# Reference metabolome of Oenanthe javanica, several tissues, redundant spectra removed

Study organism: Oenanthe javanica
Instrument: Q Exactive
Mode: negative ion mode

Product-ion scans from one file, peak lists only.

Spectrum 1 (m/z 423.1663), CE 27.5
<pre>
59.013	833
71.013	1000
73.028	186
85.028	366
89.023	583
95.049	91
97.028	87
101.023	626
113.023	442
119.034	277
123.044	104
149.096	202
161.045	214
199.112	660
217.123	361
243.102	227
261.113	412
423.167	264
</pre>

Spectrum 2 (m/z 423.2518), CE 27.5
<pre>
78.958	135
110.984	101
167.011	113
255.233	1000
256.236	96
423.252	162
</pre>

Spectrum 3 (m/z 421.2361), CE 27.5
<pre>
78.958	321
110.984	533
185.021	1000
253.217	252
</pre>

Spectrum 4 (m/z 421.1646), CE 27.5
<pre>
57.033	51
59.012	166
70.029	116
71.013	48
71.049	134
87.055	58
99.044	46
101.023	69
130.032	99
146.081	925
147.059	51
191.055	46
217.119	214
223.061	64
277.123	1000
278.125	77
421.162	42
</pre>

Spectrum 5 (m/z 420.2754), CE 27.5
<pre>
121.028	1000
420.275	513
</pre>

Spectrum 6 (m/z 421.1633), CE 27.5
<pre>
55.990	83
59.012	445
71.012	135
71.077	175
78.958	96
79.901	86
89.023	134
96.959	453
99.007	75
101.023	90
109.065	75
116.928	92
153.018	143
182.846	85
191.056	211
335.044	155
377.181	155
421.164	1000
</pre>

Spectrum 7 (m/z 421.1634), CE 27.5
<pre>
59.013	784
69.033	161
71.013	285
72.992	99
75.008	142
89.023	175
93.034	95
96.959	1000
97.028	92
101.024	120
134.060	193
162.055	415
191.055	366
206.045	351
231.101	177
238.071	505
275.092	157
421.162	321
</pre>

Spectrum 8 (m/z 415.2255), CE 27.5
<pre>
78.958	49
152.995	236
279.233	1000
280.237	111
415.225	79
</pre>

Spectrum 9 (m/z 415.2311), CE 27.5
<pre>
74.990	72
77.005	765
337.217	1000
338.221	143
415.231	117
</pre>

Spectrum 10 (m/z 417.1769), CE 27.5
<pre>
59.013	1000
71.013	275
73.028	77
85.028	108
89.023	47
101.023	185
113.023	137
161.045	361
357.155	169
</pre>

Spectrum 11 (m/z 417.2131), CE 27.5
<pre>
59.013	1000
</pre>

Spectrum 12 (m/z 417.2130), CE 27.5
<pre>
59.013	1000
</pre>

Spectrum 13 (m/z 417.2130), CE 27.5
<pre>
59.013	1000
</pre>

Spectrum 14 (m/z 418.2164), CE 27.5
<pre>
59.013	1000
60.016	129
</pre>

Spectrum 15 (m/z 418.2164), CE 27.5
<pre>
59.013	1000
60.016	129
</pre>

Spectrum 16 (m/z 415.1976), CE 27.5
<pre>
59.013	1000
71.013	362
73.028	281
83.013	99
85.028	61
89.023	185
96.959	90
101.023	313
113.023	94
119.034	73
133.028	119
151.003	56
175.039	55
309.040	50
311.056	533
312.059	51
397.093	59
415.199	244
</pre>

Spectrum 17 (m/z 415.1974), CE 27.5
<pre>
59.013	1000
96.959	70
151.003	47
</pre>

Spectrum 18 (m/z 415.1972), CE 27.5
<pre>
59.012	1000
71.012	855
73.028	238
83.013	102
85.028	417
89.023	293
95.013	136
96.959	610
99.007	73
101.023	528
113.023	756
119.034	137
161.045	99
191.055	85
193.123	160
355.176	539
356.179	60
373.186	159
</pre>

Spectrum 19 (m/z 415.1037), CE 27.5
<pre>
59.012	247
71.012	72
89.022	50
96.959	132
101.023	55
133.028	251
175.039	97
177.019	76
309.040	118
311.056	1000
312.059	96
325.072	42
397.093	103
415.105	461
</pre>

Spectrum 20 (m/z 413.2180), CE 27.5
<pre>
59.013	1000
71.013	74
85.028	40
101.023	50
371.207	82
</pre>

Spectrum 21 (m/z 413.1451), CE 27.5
<pre>
151.039	54
161.024	187
179.034	1000
180.038	49
194.058	667
209.081	557
</pre>

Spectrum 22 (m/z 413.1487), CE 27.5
<pre>
59.013	139
96.959	1000
241.002	66
413.148	793
</pre>

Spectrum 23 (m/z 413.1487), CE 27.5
<pre>
96.959	1000
241.002	63
413.148	827
</pre>

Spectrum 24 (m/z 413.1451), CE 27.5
<pre>
161.023	132
179.034	738
194.058	580
209.081	1000
210.085	62
</pre>

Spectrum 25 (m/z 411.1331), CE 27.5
<pre>
79.956	60
96.959	981
256.997	169
331.046	107
411.133	1000
</pre>

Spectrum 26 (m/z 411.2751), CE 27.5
<pre>
59.013	1000
78.958	60
152.995	55
</pre>

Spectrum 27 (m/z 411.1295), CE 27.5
<pre>
59.012	126
69.033	209
69.964	108
69.968	92
71.013	483
73.028	111
81.033	345
85.028	316
99.044	105
101.023	216
105.033	146
107.049	157
113.023	196
121.029	88
123.044	1000
135.044	100
137.060	283
161.044	142
</pre>

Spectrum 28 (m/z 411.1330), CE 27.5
<pre>
96.959	918
241.002	65
411.133	1000
</pre>

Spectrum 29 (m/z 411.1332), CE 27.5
<pre>
79.956	69
96.959	1000
177.040	40
256.997	197
331.046	110
411.133	917
</pre>

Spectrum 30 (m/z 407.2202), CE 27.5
<pre>
78.958	1000
96.968	84
152.995	864
171.005	681
</pre>

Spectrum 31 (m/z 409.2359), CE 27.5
<pre>
78.958	714
96.968	58
152.995	1000
409.236	131
</pre>

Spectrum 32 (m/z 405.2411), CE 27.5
<pre>
59.012	1000
61.987	654
78.958	493
152.995	512
</pre>

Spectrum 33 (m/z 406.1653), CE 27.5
<pre>
58.028	154
74.023	310
86.023	126
99.055	281
102.055	69
128.034	778
133.068	194
135.055	97
143.045	1000
146.045	121
167.082	70
179.045	215
210.088	214
254.078	383
272.089	418
277.124	71
388.154	70
406.165	463
</pre>

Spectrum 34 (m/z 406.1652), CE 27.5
<pre>
58.028	135
74.023	238
86.023	133
99.055	244
127.050	57
128.034	720
133.068	158
135.055	76
143.045	1000
146.045	87
153.066	55
179.045	215
210.088	217
254.078	529
272.089	570
277.122	61
388.155	113
406.165	635
</pre>

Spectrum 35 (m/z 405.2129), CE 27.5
<pre>
59.013	1000
</pre>

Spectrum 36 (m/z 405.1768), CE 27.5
<pre>
59.013	197
71.013	191
73.028	54
85.028	120
89.023	55
99.007	70
101.023	89
113.023	58
134.060	69
162.055	121
181.123	72
199.133	1000
200.137	62
207.102	105
225.113	259
243.124	698
361.186	252
405.176	502
</pre>

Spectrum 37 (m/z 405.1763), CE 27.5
<pre>
59.013	260
71.012	141
89.023	168
101.023	80
113.023	54
119.034	63
181.123	273
225.113	1000
226.116	70
405.176	320
</pre>

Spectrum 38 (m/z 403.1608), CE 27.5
<pre>
59.013	588
61.987	190
71.013	373
85.028	91
89.023	438
96.959	502
99.044	56
101.023	205
113.023	151
119.034	190
179.055	57
179.107	391
187.076	80
197.059	47
223.097	1000
224.100	70
231.102	115
275.092	126
</pre>

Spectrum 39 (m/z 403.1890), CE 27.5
<pre>
61.987	65
78.958	540
96.968	63
152.995	1000
171.006	43
</pre>

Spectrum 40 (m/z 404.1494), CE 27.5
<pre>
58.028	113
59.012	84
61.987	324
74.023	316
86.023	131
87.055	87
99.055	275
128.034	783
141.066	83
143.045	923
160.006	266
177.033	118
179.045	204
210.088	157
254.078	259
272.089	362
288.065	137
306.076	1000
</pre>

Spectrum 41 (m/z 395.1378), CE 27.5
<pre>
79.956	274
95.951	128
96.959	962
150.970	56
241.002	48
256.997	48
271.025	45
300.027	66
315.051	148
395.138	1000
</pre>

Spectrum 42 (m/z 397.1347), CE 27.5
<pre>
59.012	1000
69.033	67
71.013	835
72.992	59
73.028	189
83.013	110
85.028	181
87.007	171
89.023	612
97.028	207
101.023	647
113.023	278
119.034	262
125.023	180
143.034	108
161.045	126
235.082	160
397.135	612
</pre>

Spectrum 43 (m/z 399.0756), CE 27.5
<pre>
58.995	155
59.013	213
93.033	53
96.959	113
102.985	1000
191.055	157
</pre>

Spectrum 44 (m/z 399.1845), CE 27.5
<pre>
56.979	501
57.033	89
59.013	126
71.013	523
73.010	79
95.013	205
97.065	79
120.995	233
151.075	193
157.105	1000
177.128	85
183.120	81
219.139	601
253.127	752
259.170	234
293.158	342
311.167	123
399.186	260
</pre>

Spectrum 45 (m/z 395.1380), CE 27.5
<pre>
96.959	955
138.970	43
241.002	94
395.138	1000
</pre>

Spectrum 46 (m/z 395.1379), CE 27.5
<pre>
59.012	59
79.956	87
96.959	1000
177.040	65
256.997	269
315.050	66
395.138	923
</pre>

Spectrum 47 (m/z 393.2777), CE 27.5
<pre>
59.544	552
63.364	560
70.605	1000
108.745	488
287.354	615
</pre>

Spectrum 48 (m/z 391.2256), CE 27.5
<pre>
152.995	182
255.233	1000
256.236	87
391.224	74
</pre>

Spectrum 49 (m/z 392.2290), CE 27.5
<pre>
59.013	182
61.987	1000
96.959	64
</pre>

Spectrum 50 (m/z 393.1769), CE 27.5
<pre>
59.013	777
71.013	664
72.992	45
73.028	96
85.028	94
87.007	80
89.023	1000
101.023	419
113.023	138
119.034	79
131.034	428
149.045	615
191.055	227
393.177	55
</pre>

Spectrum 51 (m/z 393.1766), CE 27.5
<pre>
59.013	1000
71.013	751
72.992	52
73.028	90
85.028	145
87.007	50
89.023	906
101.023	379
113.023	227
119.034	231
131.034	178
143.034	55
149.045	266
161.045	67
179.055	134
191.056	76
261.134	55
393.173	58
</pre>

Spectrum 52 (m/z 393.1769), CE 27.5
<pre>
57.033	809
59.013	1000
71.012	103
73.028	54
85.028	81
99.044	749
101.023	332
113.023	66
125.023	201
151.003	43
161.045	51
199.039	57
243.030	128
249.134	327
255.030	46
271.025	160
299.020	325
314.043	728
</pre>

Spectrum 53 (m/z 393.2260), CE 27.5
<pre>
57.033	43
59.012	258
125.096	52
127.112	42
139.112	402
171.102	525
183.102	42
185.117	132
193.084	801
201.113	72
253.094	58
293.212	151
311.223	1000
312.226	103
315.194	118
333.205	84
393.225	78
</pre>

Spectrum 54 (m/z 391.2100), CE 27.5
<pre>
57.033	106
59.013	705
99.925	109
119.086	208
137.096	474
139.111	96
171.102	1000
185.117	234
193.083	176
201.113	87
207.100	982
208.103	82
291.196	267
309.207	876
310.210	127
313.179	982
314.182	97
391.208	88
</pre>

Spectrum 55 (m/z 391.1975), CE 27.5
<pre>
59.013	1000
</pre>

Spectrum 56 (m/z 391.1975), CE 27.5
<pre>
59.013	1000
</pre>

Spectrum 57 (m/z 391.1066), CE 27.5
<pre>
79.956	41
96.959	1000
391.107	859
</pre>

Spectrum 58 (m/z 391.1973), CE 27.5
<pre>
59.012	1000
</pre>

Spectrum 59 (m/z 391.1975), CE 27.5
<pre>
59.013	1000
96.959	132
</pre>

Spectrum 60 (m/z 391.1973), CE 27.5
<pre>
59.013	1000
96.959	165
</pre>

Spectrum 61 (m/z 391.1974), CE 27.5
<pre>
59.012	1000
96.959	70
</pre>

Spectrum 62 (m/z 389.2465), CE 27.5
<pre>
59.012	324
60.024	218
71.084	533
80.964	1000
94.980	375
115.110	199
164.986	291
197.118	858
199.844	232
225.006	281
255.234	228
299.044	346
</pre>

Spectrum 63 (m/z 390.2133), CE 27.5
<pre>
59.012	51
61.987	79
96.959	1000
152.985	54
241.002	245
</pre>

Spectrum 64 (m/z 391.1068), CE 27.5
<pre>
96.959	1000
152.985	61
241.002	269
391.107	680
</pre>

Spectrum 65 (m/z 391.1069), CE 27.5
<pre>
96.959	1000
152.985	54
241.002	221
391.107	514
</pre>

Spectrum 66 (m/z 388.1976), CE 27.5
<pre>
59.012	48
61.987	1000
</pre>

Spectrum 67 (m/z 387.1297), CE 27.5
<pre>
59.012	133
121.028	321
163.076	75
165.055	1000
166.059	52
225.077	905
387.130	332
</pre>

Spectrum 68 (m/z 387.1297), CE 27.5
<pre>
167.034	70
194.021	55
195.029	578
209.045	104
210.053	622
225.076	1000
226.080	66
387.130	204
</pre>

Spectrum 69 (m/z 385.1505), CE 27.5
<pre>
59.013	1000
71.013	66
121.065	133
181.086	40
</pre>

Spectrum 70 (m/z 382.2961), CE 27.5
<pre>
59.012	1000
89.023	42
</pre>

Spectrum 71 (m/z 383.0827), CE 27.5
<pre>
53.924	108
59.012	535
68.954	113
71.012	228
85.028	167
87.007	134
89.023	268
101.023	174
113.023	190
138.111	120
142.951	134
157.848	121
179.053	145
191.055	1000
323.097	192
</pre>

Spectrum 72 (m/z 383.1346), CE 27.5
<pre>
137.023	41
164.047	1000
165.050	57
179.071	909
180.074	55
</pre>

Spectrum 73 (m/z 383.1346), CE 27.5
<pre>
164.047	1000
165.050	46
179.071	713
</pre>

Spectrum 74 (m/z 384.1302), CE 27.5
<pre>
96.959	47
136.076	1000
137.079	47
178.086	802
179.090	51
</pre>
